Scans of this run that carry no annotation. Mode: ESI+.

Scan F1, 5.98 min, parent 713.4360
mass: [713.4292, 710.9764, 705.9650, 647.0890, 633.9125, 633.5167, 630.7095, 620.3162, 573.1558, 556.0041, 539.4041, 537.4229, 479.2508, 465.1692, 464.2253, 442.1735, 439.1612, 407.1107, 394.1641, 372.8885, 356.9515, 356.8387, 348.8607, 338.8997, 329.8523, 317.8897, 312.9024, 310.2220, 310.1869, 292.8161, 288.9261, 265.9735, 259.1880, 233.8974, 153.9671]
I: [999, 241, 62, 180, 129, 123, 163, 191, 168, 163, 146, 258, 152, 225, 275, 247, 168, 163, 230, 236, 79, 56, 73, 123, 225, 174, 219, 39, 191, 219, 112, 258, 129, 28, 241]

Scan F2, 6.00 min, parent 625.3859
mass: [625.3908, 623.4069, 622.7776, 622.5790, 622.4896, 622.4014, 586.3150, 581.3329, 538.3787, 527.6542, 499.0983, 493.1138, 480.2014, 472.2489, 472.1018, 469.1830, 395.0262, 390.3054, 377.2404, 375.1906, 372.0859, 371.1805, 365.1543, 357.1473, 349.1844, 338.9035, 318.1206, 308.1289, 292.2648, 290.7526, 289.1530, 271.1596, 132.8477, 115.0207, 111.0428, 110.1114]
I: [999, 229, 138, 85, 213, 175, 181, 58, 112, 181, 122, 213, 170, 90, 138, 175, 133, 202, 90, 229, 48, 175, 213, 159, 276, 266, 159, 175, 96, 298, 165, 244, 138, 213, 255, 202]

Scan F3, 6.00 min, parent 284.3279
mass: [271.0580, 169.1077, 161.0557, 133.0658]
I: [593, 914, 999, 609]

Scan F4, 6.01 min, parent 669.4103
mass: [669.4180, 667.4219, 666.4505, 666.4145, 593.0861, 588.9396, 582.1010, 539.4136, 538.4012, 537.3724, 519.4480, 518.6908, 493.3348, 464.1227, 455.1239, 452.0127, 442.1277, 405.1696, 375.2792, 371.1536, 369.2160, 357.1586, 355.1604, 324.2412, 315.1881, 269.9516, 237.0018, 222.9176, 217.0993, 213.0103, 201.9369, 155.0508, 154.9591, 154.0833, 135.0013, 109.1216]
I: [999, 192, 293, 302, 266, 202, 238, 192, 220, 183, 302, 348, 257, 211, 422, 266, 330, 449, 367, 403, 376, 504, 266, 339, 431, 293, 183, 504, 348, 403, 229, 293, 367, 247, 183, 192]

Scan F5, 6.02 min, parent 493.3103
mass: [454.3095, 445.0961, 435.2210, 426.1467, 422.1747, 421.2306, 421.1857, 420.1733, 407.1234, 406.0519, 385.1015, 383.1628, 367.1007, 357.1491, 339.8608, 335.1988, 320.0087, 317.9292, 317.1525, 289.1093, 252.0228, 246.9083, 243.1239, 241.9144, 233.0417, 215.0837, 214.1070, 202.9736, 170.0357, 168.0406, 162.9304, 156.9451, 129.0423, 127.0357, 111.0806, 104.8544]
I: [440, 413, 440, 493, 440, 786, 453, 413, 413, 480, 533, 493, 533, 986, 560, 666, 639, 706, 520, 560, 386, 613, 520, 639, 466, 400, 480, 520, 533, 586, 653, 679, 639, 999, 613, 586]

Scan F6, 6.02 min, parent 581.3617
mass: [581.3633, 579.3320, 556.8218, 532.1216, 509.2700, 469.2396, 412.1505, 410.1328, 405.1540, 392.2270, 375.2064, 372.8353, 370.8435, 351.1330, 348.1554, 310.1173, 293.2117, 279.2024, 261.9320, 256.8802, 254.9666, 236.9561, 224.0457, 200.0916, 194.0262, 171.9930, 159.0139, 155.0658, 146.8284, 132.9855, 111.0408]
I: [999, 297, 289, 289, 182, 107, 215, 215, 289, 264, 264, 339, 363, 322, 107, 124, 215, 330, 339, 371, 239, 41, 339, 339, 305, 413, 256, 297, 41, 264, 305]

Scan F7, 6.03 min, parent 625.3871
mass: [625.3928, 623.4340, 622.4263, 618.7666, 539.4003, 538.4001, 537.4099, 507.1030, 477.1016, 465.1743, 437.1414, 419.2151, 401.8517, 375.1717, 373.1967, 371.1847, 359.1213, 357.1477, 289.9288, 278.8898, 274.1242, 263.1317, 174.9920, 174.9156, 162.0475, 125.0492, 117.0877]
I: [999, 157, 260, 75, 260, 226, 240, 212, 198, 294, 308, 280, 246, 267, 198, 137, 96, 192, 260, 349, 164, 287, 185, 267, 212, 267, 274]

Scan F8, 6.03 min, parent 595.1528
mass: [595.1586, 558.3069, 538.3977, 537.3914, 528.7846, 454.0041, 453.1521, 395.0305, 393.7499, 393.1360, 388.1932, 387.3310, 372.1516, 365.1433, 357.1419, 335.1624, 309.0752, 295.8897, 234.9994, 223.9951, 178.2161, 111.1142]
I: [999, 505, 408, 86, 398, 333, 279, 258, 172, 870, 398, 54, 569, 365, 644, 279, 698, 387, 97, 376, 526, 494]

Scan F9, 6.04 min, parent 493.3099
mass: [493.3136, 458.3913, 423.1774, 421.1899, 419.2316, 419.1777, 417.4242, 405.0820, 401.1733, 396.3490, 385.1759, 383.1474, 381.1864, 377.2951, 365.1586, 358.1490, 357.1464, 289.9289, 275.1732, 269.9814, 260.1282, 246.0959, 243.1201, 238.0850, 203.0389, 203.0020, 193.0351, 185.1236, 159.0165, 155.0689, 132.0920, 127.0424, 120.9241, 117.0791, 112.0519, 107.9689]
I: [999, 183, 191, 259, 166, 187, 221, 170, 349, 234, 166, 272, 268, 183, 170, 200, 196, 191, 183, 179, 196, 170, 191, 174, 166, 183, 221, 166, 204, 191, 179, 225, 179, 170, 204, 170]

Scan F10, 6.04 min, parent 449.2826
mass: [449.2878, 447.3105, 447.2843, 437.2039, 419.1827, 408.2286, 405.1581, 403.1656, 387.1666, 383.1495, 383.0967, 382.7540, 377.1785, 371.1465, 369.1438, 365.0864, 360.0008, 351.1218, 347.3983, 345.2723, 341.2383, 291.0178, 287.9984, 282.9128, 281.0779, 280.9445, 274.8992, 260.1154, 226.9524, 211.0746, 206.8254, 203.0559, 199.0935, 190.0684, 160.9372, 127.0335]
I: [999, 180, 126, 122, 194, 180, 133, 112, 143, 122, 126, 150, 109, 129, 173, 156, 112, 187, 139, 156, 109, 153, 150, 143, 146, 163, 207, 119, 116, 116, 160, 204, 139, 122, 170, 184]

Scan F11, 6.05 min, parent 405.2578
mass: [405.2584, 363.1761, 349.2593, 341.2456, 330.0482, 319.1513, 294.9969, 284.2736, 283.2615, 214.9146, 191.8975, 150.0779, 142.0803, 133.0663]
I: [999, 191, 108, 159, 153, 146, 255, 242, 235, 178, 216, 242, 210, 573]

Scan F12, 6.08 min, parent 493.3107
mass: [493.3151, 490.3338, 433.1432, 430.1289, 422.1870, 420.1831, 419.1988, 419.1643, 409.1740, 401.1458, 394.3030, 384.1569, 383.8488, 383.1628, 381.2368, 374.1315, 371.1617, 369.1049, 366.1747, 365.1451, 357.1439, 351.1360, 350.4206, 337.2096, 331.0866, 291.0312, 288.9739, 288.8285, 274.0154, 255.0015, 240.9893, 220.0686, 218.0537, 193.9985, 168.1929, 153.0032]
I: [343, 313, 282, 323, 494, 636, 504, 363, 363, 282, 394, 272, 383, 484, 303, 504, 404, 333, 404, 999, 282, 444, 454, 394, 474, 545, 252, 383, 353, 525, 424, 424, 434, 282, 262, 394]

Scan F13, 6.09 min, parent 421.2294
mass: [421.2251, 418.2783, 403.2332, 402.2307, 358.7027, 353.3251, 352.1215, 341.9001, 330.0624, 323.1494, 322.1662, 321.1464, 302.9738, 288.1624, 280.9476, 258.2888, 224.0814, 223.0577, 222.0595, 221.8347, 221.0561, 204.0709, 194.9949, 149.0968, 146.9816, 142.0897, 127.8355, 102.9211, 99.9186]
I: [999, 288, 240, 192, 423, 528, 451, 298, 355, 173, 336, 749, 557, 279, 96, 394, 327, 403, 480, 163, 307, 48, 403, 307, 317, 413, 394, 240, 269]

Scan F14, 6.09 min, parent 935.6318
mass: [720.3610, 719.3549, 682.2867, 659.1443, 546.9051, 537.6774, 537.3884, 440.2051, 423.2384, 422.3096, 422.2403, 422.0111, 421.2325, 421.1407, 420.8181, 420.4822, 420.1834, 419.2843, 419.1812, 419.1010, 381.8821, 370.3721, 328.9930, 322.1551, 321.1428, 316.0971, 308.3113, 221.0547, 216.9763, 203.0586, 203.0359, 191.0629, 158.9687, 156.9426, 146.9800, 141.0856]
I: [87, 77, 69, 71, 65, 65, 120, 73, 67, 92, 397, 116, 999, 87, 118, 67, 87, 85, 238, 112, 73, 67, 83, 140, 303, 138, 118, 130, 92, 87, 79, 88, 114, 63, 110, 71]

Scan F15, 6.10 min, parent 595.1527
mass: [577.1564, 577.1230, 549.2814, 505.3475, 484.7351, 483.2289, 424.1398, 421.2387, 419.1702, 412.4940, 412.2232, 411.1208, 410.0440, 403.1755, 393.1300, 385.1952, 376.1321, 372.9390, 371.1892, 357.1476, 346.0973, 327.0897, 323.2173, 310.0927, 309.0686, 308.0353, 307.0510, 276.9156, 239.1701, 225.0209, 224.0100, 222.0927, 216.9881, 203.0274, 115.9319, 110.9737]
I: [383, 999, 234, 333, 308, 321, 420, 518, 555, 234, 407, 308, 481, 271, 383, 358, 395, 234, 494, 259, 247, 457, 321, 432, 506, 284, 580, 420, 457, 444, 530, 604, 259, 444, 420, 518]

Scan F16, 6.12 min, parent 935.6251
mass: [867.9713, 820.9609, 802.3405, 734.0820, 730.0325, 717.3647, 706.3146, 699.5709, 667.0776, 634.6448, 607.1276, 604.7025, 589.2689, 569.0990, 557.7892, 543.1319, 538.4249, 537.4104, 530.5934, 423.2328, 422.2270, 421.2323, 421.1812, 420.3076, 420.1830, 419.1847, 411.1487, 386.8999, 385.1637, 378.0179, 321.1382, 313.1844, 290.9393, 288.9263, 268.7823, 146.9926]
I: [230, 215, 184, 246, 230, 407, 292, 307, 184, 338, 307, 200, 254, 261, 230, 384, 307, 261, 200, 369, 300, 999, 184, 277, 292, 561, 284, 361, 323, 307, 330, 369, 254, 338, 177, 361]

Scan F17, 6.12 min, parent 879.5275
mass: [813.3372, 766.9416, 705.0985, 679.3627, 676.3986, 616.7676, 553.4263, 540.3951, 539.3906, 538.3969, 537.3932, 537.3171, 530.3001, 482.1049, 462.0755, 389.0129, 375.1598, 372.1589, 371.1663, 367.2568, 367.1691, 367.1309, 366.1413, 365.1369, 364.4169, 362.3227, 347.1976, 307.9338, 305.1774, 293.1638, 288.1758, 287.9393, 238.9454, 220.0093, 189.8624, 117.0445]
I: [81, 78, 113, 95, 140, 110, 119, 98, 98, 173, 471, 110, 78, 116, 110, 107, 143, 78, 116, 83, 134, 83, 397, 999, 122, 95, 75, 95, 137, 92, 104, 92, 122, 81, 78, 119]

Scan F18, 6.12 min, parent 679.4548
mass: [679.4612, 677.4757, 677.4187, 670.5519, 652.5739, 649.8567, 639.7742, 605.2606, 583.5040, 574.7583, 565.0941, 543.0716, 540.3941, 527.1561, 525.1611, 509.8087, 489.0782, 470.8875, 457.3558, 456.1563, 455.1537, 448.9839, 420.2097, 419.1577, 415.8231, 371.1734, 357.1474, 355.2354, 341.2268, 310.8710, 303.1087, 240.9277, 217.1521]
I: [999, 151, 125, 103, 39, 34, 172, 108, 52, 138, 134, 138, 95, 112, 125, 151, 125, 86, 134, 190, 142, 116, 181, 125, 43, 125, 190, 151, 168, 95, 177, 82, 168]

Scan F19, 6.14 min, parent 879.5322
mass: [839.6037, 818.7319, 745.0359, 730.3921, 705.4890, 680.0677, 665.0326, 634.7645, 539.4131, 539.3808, 538.3923, 537.7504, 537.3995, 439.1402, 433.1425, 394.3300, 389.1381, 387.1345, 372.1547, 371.2032, 368.1414, 367.1422, 366.1349, 365.2910, 365.2187, 365.1883, 365.1382, 363.2858, 302.8867, 300.7706, 292.1591, 277.1272, 250.9870, 224.0125, 172.1310, 144.9339]
I: [105, 74, 77, 79, 165, 74, 74, 125, 77, 125, 295, 79, 568, 97, 153, 122, 102, 131, 224, 119, 133, 99, 304, 82, 125, 105, 999, 102, 148, 94, 122, 88, 111, 105, 128, 91]

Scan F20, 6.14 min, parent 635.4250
mass: [635.4290, 633.7018, 633.4263, 630.2946, 527.9739, 523.6793, 522.6186, 511.1212, 437.8108, 371.1418, 365.1350, 349.1358, 346.9229, 329.1225, 327.1900, 257.1668, 177.1148, 158.9634, 133.9833]
I: [999, 179, 66, 117, 89, 132, 198, 117, 120, 152, 62, 19, 132, 113, 124, 19, 179, 136, 120]

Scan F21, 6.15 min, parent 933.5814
mass: [810.2460, 796.7177, 754.9941, 721.3195, 720.3363, 702.9433, 700.0019, 541.8334, 538.4152, 537.3828, 535.0999, 502.3178, 453.3420, 444.8811, 423.2911, 422.5053, 421.2339, 421.1849, 420.1808, 419.2511, 419.1847, 418.9944, 418.2899, 414.8371, 371.1533, 370.8888, 365.1398, 321.1520, 313.1347, 308.1301, 303.0669, 285.1091, 273.1590, 270.9857, 164.0294, 146.9850]
I: [107, 101, 135, 132, 126, 98, 123, 104, 113, 192, 101, 126, 101, 139, 148, 117, 120, 293, 243, 271, 999, 161, 101, 107, 110, 98, 101, 98, 98, 158, 117, 104, 129, 110, 117, 135]

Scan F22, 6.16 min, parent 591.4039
mass: [591.4038, 589.4318, 582.4174, 581.7787, 573.1031, 549.1125, 538.3966, 509.1837, 491.1133, 473.3000, 467.0855, 446.8100, 403.1246, 387.1422, 371.1646, 366.1397, 365.1273, 309.1291, 308.1207, 301.1572, 295.9816, 280.3003, 251.8738, 243.9457, 227.2172, 215.0833, 193.1369, 189.0377, 157.0321, 154.9639, 129.9525]
I: [999, 130, 135, 327, 181, 203, 237, 198, 124, 135, 237, 119, 254, 192, 215, 231, 265, 198, 254, 62, 79, 243, 198, 254, 209, 231, 85, 152, 277, 243, 243]

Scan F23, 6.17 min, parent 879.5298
mass: [714.3127, 708.3411, 675.0217, 632.1396, 617.0338, 594.2397, 581.2652, 540.3959, 539.4013, 539.2698, 538.3963, 537.4457, 537.3923, 456.1388, 451.1326, 394.3141, 390.1399, 371.1664, 368.2869, 367.1190, 366.1410, 365.2034, 365.1357, 341.1419, 313.1453, 311.1234, 266.8993, 258.9060, 243.2003, 243.1052, 242.8559, 218.1884, 129.9910, 128.9538, 123.9364, 107.9666]
I: [87, 90, 90, 109, 71, 90, 98, 161, 150, 123, 243, 98, 284, 82, 126, 74, 96, 175, 109, 104, 273, 153, 999, 109, 112, 104, 117, 68, 106, 106, 85, 104, 120, 106, 104, 134]

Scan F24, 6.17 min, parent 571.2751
mass: [551.1432, 544.1290, 506.1657, 465.5683, 465.4824, 464.2809, 442.1692, 411.2371, 409.8901, 401.0892, 396.8396, 389.1695, 382.7687, 371.1699, 355.0963, 338.1562, 331.0932, 318.9088, 287.0987, 287.0750, 265.1107, 251.1807, 227.2322, 215.1358, 214.9257, 203.0384, 197.9349, 166.0881, 158.9659, 145.9588, 104.9663]
I: [281, 371, 330, 264, 239, 248, 165, 272, 264, 305, 173, 330, 248, 371, 305, 289, 339, 264, 462, 289, 347, 719, 231, 305, 256, 264, 396, 999, 347, 190, 512]

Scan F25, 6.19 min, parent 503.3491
mass: [503.3538, 501.3548, 500.3259, 443.4048, 442.1567, 437.2405, 424.1925, 417.1469, 414.3751, 401.1172, 395.0892, 383.1427, 382.9674, 371.1572, 365.1427, 363.8849, 361.1792, 333.3933, 327.0244, 325.8773, 300.9467, 299.0645, 299.0369, 297.1298, 275.2881, 275.1825, 243.0110, 240.9460, 222.0211, 183.9498, 130.9550]
I: [999, 222, 229, 111, 202, 333, 202, 229, 229, 150, 163, 274, 242, 418, 170, 398, 242, 78, 189, 333, 274, 118, 189, 202, 72, 346, 281, 372, 196, 287, 52]

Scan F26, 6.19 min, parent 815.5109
mass: [815.5004, 789.0737, 742.8646, 740.1646, 715.7499, 713.7173, 671.3246, 651.3842, 606.0878, 574.0423, 569.7492, 569.0701, 539.3978, 538.3947, 537.7874, 537.3903, 520.8185, 510.0914, 487.1606, 485.2560, 473.4604, 456.5556, 390.3011, 385.2884, 372.1471, 371.1649, 305.1389, 301.1642, 298.8889, 271.1595, 256.8797, 241.1067, 237.1181, 175.9487, 156.0784, 118.1084]
I: [999, 150, 134, 139, 85, 150, 219, 64, 123, 75, 107, 240, 246, 272, 123, 267, 187, 144, 198, 203, 64, 53, 134, 171, 176, 203, 192, 182, 246, 219, 182, 176, 134, 171, 102, 289]

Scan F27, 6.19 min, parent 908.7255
mass: [839.9556, 769.2962, 738.7531, 731.2261, 716.9963, 714.1693, 610.7958, 595.2057, 566.7839, 537.3923, 456.1432, 441.1069, 437.3820, 430.0332, 419.3897, 415.1088, 414.9831, 405.1733, 396.3601, 395.3365, 394.3344, 393.1477, 392.3181, 385.3001, 376.9967, 371.1534, 356.9666, 339.1305, 304.8330, 281.7184, 271.0447, 260.9790, 258.8837, 201.0242, 158.9609, 114.8435]
I: [232, 192, 311, 238, 271, 265, 291, 225, 278, 271, 225, 205, 298, 291, 199, 185, 199, 205, 284, 999, 609, 258, 331, 225, 370, 218, 212, 278, 232, 265, 324, 205, 304, 370, 258, 357]

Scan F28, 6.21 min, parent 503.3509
mass: [503.3527, 501.4532, 501.3640, 500.7982, 500.4197, 498.3738, 482.6686, 472.7334, 468.5107, 465.1823, 461.1218, 458.1435, 440.1630, 395.1132, 393.2481, 383.8718, 382.1541, 381.7651, 371.1664, 365.1386, 357.1285, 325.7015, 295.2222, 293.9890, 280.9608, 273.0208, 255.9747, 241.9512, 240.9616, 222.8881, 215.0135, 205.0343, 204.9973, 174.0347, 155.1177]
I: [999, 233, 300, 233, 208, 108, 333, 183, 117, 133, 217, 225, 233, 283, 217, 375, 425, 267, 358, 258, 208, 217, 375, 358, 358, 450, 275, 250, 183, 117, 166, 283, 383, 308, 42]

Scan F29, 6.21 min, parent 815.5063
mass: [815.5105, 811.8223, 761.4999, 754.9619, 743.4077, 737.5910, 729.4073, 727.6574, 689.3747, 668.0339, 612.2482, 609.8325, 606.7107, 597.0478, 583.0809, 579.7744, 568.0880, 556.8071, 551.3011, 543.1086, 539.3961, 537.4091, 537.3770, 526.1877, 514.1363, 509.9030, 434.8262, 412.1541, 376.1704, 371.1804, 371.1536, 369.1854, 345.1793, 336.1283, 274.0777, 271.9271]
I: [999, 188, 177, 188, 297, 160, 211, 171, 160, 154, 183, 177, 297, 217, 200, 154, 217, 200, 188, 177, 223, 628, 794, 257, 234, 211, 205, 177, 228, 240, 440, 223, 217, 211, 177, 188]

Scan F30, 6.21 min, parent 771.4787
mass: [771.4799, 729.2635, 694.2064, 688.3926, 685.3529, 675.0172, 662.2593, 625.8259, 539.9869, 537.3885, 523.1924, 499.1161, 483.0404, 479.2379, 449.1272, 436.9495, 429.4353, 419.1740, 411.9077, 401.1653, 399.1826, 375.2021, 372.1660, 371.1804, 371.1536, 359.2083, 351.9084, 331.1877, 313.0962, 305.2608, 243.1167, 226.9552, 225.9292, 198.8041, 132.9877, 127.0355]
I: [999, 103, 100, 103, 121, 148, 127, 107, 100, 196, 141, 155, 103, 131, 141, 114, 100, 107, 131, 100, 100, 110, 117, 107, 162, 117, 138, 138, 103, 114, 127, 169, 131, 220, 176, 141]

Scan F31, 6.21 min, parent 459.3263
mass: [459.3296, 457.1855, 412.2834, 411.3020, 395.1092, 365.2684, 301.3130, 232.1551, 215.1331, 207.9945, 167.9140, 136.9182]
I: [999, 130, 171, 183, 154, 183, 136, 77, 201, 290, 219, 165]

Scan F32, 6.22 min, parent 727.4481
mass: [725.3346, 724.3004, 711.6987, 711.4120, 685.4194, 667.8538, 643.3533, 642.3441, 641.3399, 637.0385, 601.3253, 540.4078, 538.1155, 537.3894, 502.9607, 501.8053, 499.9123, 490.8094, 480.3191, 479.2336, 435.2288, 402.8054, 387.1700, 372.1873, 371.1539, 364.8235, 352.1212, 349.8840, 325.6764, 308.0840, 271.1629, 248.2076, 226.9565, 215.0893, 214.9142, 139.0785]
I: [388, 494, 411, 447, 400, 388, 482, 388, 999, 388, 447, 576, 505, 799, 447, 364, 353, 482, 364, 364, 353, 458, 411, 658, 423, 341, 376, 317, 458, 517, 529, 388, 353, 411, 588, 494]

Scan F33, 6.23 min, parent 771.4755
mass: [771.4836, 762.0272, 732.8851, 685.0599, 683.4147, 679.0098, 649.2377, 641.0483, 601.1398, 600.3983, 566.6563, 539.3812, 538.4017, 523.2744, 523.2106, 515.0889, 508.2953, 501.1145, 445.1963, 437.2319, 408.3889, 401.1672, 396.8320, 391.2103, 360.8958, 357.1510, 339.0464, 331.1840, 315.1916, 271.1429, 261.1046, 260.7734, 244.8825, 226.9535, 156.0760, 107.9646]
I: [999, 59, 63, 55, 55, 55, 68, 65, 57, 71, 68, 63, 57, 77, 63, 82, 60, 79, 82, 54, 66, 57, 68, 60, 55, 68, 76, 55, 51, 55, 60, 62, 51, 79, 71, 62]

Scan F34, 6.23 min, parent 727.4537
mass: [727.4587, 720.0964, 694.2588, 655.3527, 642.3491, 641.0937, 632.3903, 604.0663, 580.9106, 547.0675, 537.3837, 519.1577, 484.9275, 479.2597, 474.8431, 445.0956, 435.2205, 433.7768, 419.2147, 405.2377, 391.1905, 375.2059, 371.1653, 347.1604, 315.1739, 289.1157, 285.1127, 264.9424, 260.1182, 243.1198, 226.9475, 215.1273, 200.1055, 166.9663, 130.0002, 127.0400]
I: [999, 43, 44, 67, 58, 49, 44, 46, 55, 47, 46, 43, 47, 49, 58, 44, 66, 54, 46, 55, 47, 52, 98, 43, 73, 54, 77, 55, 75, 72, 49, 78, 55, 52, 49, 55]

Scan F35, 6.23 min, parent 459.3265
mass: [459.3253, 457.3174, 453.4631, 424.4517, 424.1149, 410.2169, 409.1454, 391.1472, 372.1665, 371.1659, 365.1619, 350.0813, 313.7516, 312.8709, 294.8700, 294.7470, 292.7413, 283.0497, 250.0925, 238.8653, 220.9283, 202.7976, 118.1171, 109.8484, 107.9667]
I: [999, 304, 54, 261, 369, 423, 282, 391, 467, 576, 282, 358, 348, 304, 423, 282, 337, 380, 423, 369, 434, 152, 630, 358, 521]

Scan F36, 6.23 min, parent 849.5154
mass: [808.9780, 807.9998, 742.0082, 739.2621, 718.2977, 702.9596, 696.0062, 671.4126, 671.3146, 662.6127, 659.0773, 635.9990, 579.0797, 577.3854, 566.1163, 544.2362, 540.4181, 539.3846, 538.3987, 538.3463, 537.3961, 463.9983, 439.1447, 378.0449, 373.2001, 361.1945, 339.1637, 337.1083, 336.1136, 335.1295, 333.1500, 332.0103, 252.8795, 181.0033, 155.0557, 97.0292]
I: [97, 231, 108, 119, 119, 115, 97, 166, 180, 97, 115, 227, 148, 112, 105, 130, 130, 339, 505, 126, 999, 119, 123, 108, 115, 159, 126, 133, 97, 234, 105, 133, 137, 180, 159, 123]

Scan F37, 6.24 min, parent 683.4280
mass: [683.4360, 680.4637, 680.4313, 644.2623, 618.9639, 611.3128, 598.3108, 597.3138, 580.3351, 554.8551, 539.4120, 538.7943, 439.1530, 437.1866, 435.2266, 419.2106, 406.1757, 402.0109, 372.1687, 365.1277, 331.1695, 329.9971, 318.1596, 287.1529, 274.9648, 271.1614, 240.9183, 210.1183, 201.0018, 189.0679, 183.1086, 172.0737, 171.0648, 170.0874, 143.8912, 127.0422]
I: [999, 67, 47, 45, 59, 51, 44, 56, 44, 56, 53, 49, 53, 51, 87, 91, 56, 73, 56, 45, 60, 45, 48, 56, 55, 64, 57, 47, 53, 65, 69, 44, 55, 55, 55, 61]

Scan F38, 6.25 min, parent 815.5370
mass: [540.4038, 539.3958, 538.3988, 537.3937]
I: [48, 159, 413, 999]

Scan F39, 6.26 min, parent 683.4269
mass: [683.4368, 679.3157, 597.3254, 577.8589, 559.8074, 535.9614, 507.2906, 491.7180, 443.0488, 435.2122, 429.1136, 419.2432, 419.1902, 412.1662, 406.4846, 406.1653, 403.2368, 401.3327, 342.8426, 331.1700, 322.0873, 303.1484, 297.0648, 287.1415, 271.0645, 245.1068, 243.1322, 233.1234, 232.9442, 215.0951, 199.0876, 180.0058, 178.0485, 169.0803, 166.0956, 127.0377]
I: [999, 41, 49, 41, 42, 38, 39, 47, 50, 39, 62, 42, 73, 41, 39, 38, 53, 41, 44, 38, 39, 55, 45, 44, 47, 42, 43, 49, 43, 49, 44, 51, 56, 42, 51, 50]

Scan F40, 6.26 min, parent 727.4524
mass: [727.4567, 725.4417, 724.3914, 722.6462, 689.3223, 666.6610, 655.3628, 642.4449, 642.3560, 601.3349, 540.4263, 502.8803, 479.2600, 454.8309, 449.1356, 444.1596, 420.1932, 391.2023, 383.2559, 375.1789, 371.1583, 345.9229, 293.2386, 284.9413, 277.1704, 268.8637, 252.9902, 243.1186, 236.9711, 213.1555, 210.9933, 184.1091, 171.0856, 158.0539, 129.1393, 123.1600]
I: [999, 59, 65, 56, 48, 59, 65, 58, 53, 54, 64, 51, 61, 68, 56, 51, 86, 56, 53, 50, 95, 50, 61, 64, 61, 48, 59, 64, 56, 65, 73, 72, 58, 64, 86, 48]

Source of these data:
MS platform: maXis
Method: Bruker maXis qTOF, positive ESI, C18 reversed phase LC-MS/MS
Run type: standard
Material: natural product library compound MLS002473214
Study: NIH Natural Products Library
